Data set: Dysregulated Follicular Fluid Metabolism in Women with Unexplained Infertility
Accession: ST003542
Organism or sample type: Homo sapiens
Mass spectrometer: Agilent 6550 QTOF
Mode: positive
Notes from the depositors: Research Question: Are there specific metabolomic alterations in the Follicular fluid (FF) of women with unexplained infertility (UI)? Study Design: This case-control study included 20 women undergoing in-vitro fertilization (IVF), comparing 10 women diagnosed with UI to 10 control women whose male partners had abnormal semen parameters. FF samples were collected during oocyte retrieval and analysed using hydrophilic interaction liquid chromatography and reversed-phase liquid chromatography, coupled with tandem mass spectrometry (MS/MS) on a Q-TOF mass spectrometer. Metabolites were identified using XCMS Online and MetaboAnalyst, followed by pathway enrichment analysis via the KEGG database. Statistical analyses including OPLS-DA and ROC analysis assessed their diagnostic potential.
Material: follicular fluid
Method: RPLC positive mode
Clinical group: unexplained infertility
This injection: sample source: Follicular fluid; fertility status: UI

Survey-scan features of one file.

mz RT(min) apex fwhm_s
580.429 10.60 9.8e3 18
606.444 10.60 8.5e3 24
604.516 10.60 8.3e3 14
664.528 10.60 8.3e3 18
583.407 10.60 8.2e3 18
519.473 10.60 8.0e3 15
633.495 10.60 7.5e3 15
507.469 10.60 6.7e3 18
264.264 10.60 6.5e3 18
454.491 10.60 6.4e3 11
501.459 10.60 6.3e3 21
345.205 10.60 5.8e3 11
635.514 10.60 5.6e3 20
708.552 10.65 1.7e4 15
566.446 10.65 1.4e4 17
165.088 10.65 1.3e4 30
653.437 10.65 1.1e4 14
656.570 10.65 1.1e4 24
709.543 10.65 9.0e3 11
547.391 10.65 8.2e3 12
468.470 10.65 7.8e3 14
509.493 10.65 4.5e3 12
227.197 10.65 3.7e3 12
549.403 10.69 1.6e4 12
840.629 10.69 1.3e4 17
551.415 10.69 1.3e4 14
476.358 10.69 1.3e4 12
567.411 10.69 1.1e4 14
884.653 10.69 1.0e4 15
566.404 10.69 1.0e4 12
962.659 10.69 5.8e3 12
739.513 10.69 4.5e3 12
583.536 10.69 3.9e3 15
814.550 10.69 3.4e3 15
572.482 10.75 1.2e4 9
711.530 10.75 1.0e4 17
678.497 10.75 8.0e3 12
736.579 10.75 7.0e3 17
824.634 10.75 6.6e3 18
567.568 10.75 5.3e3 18
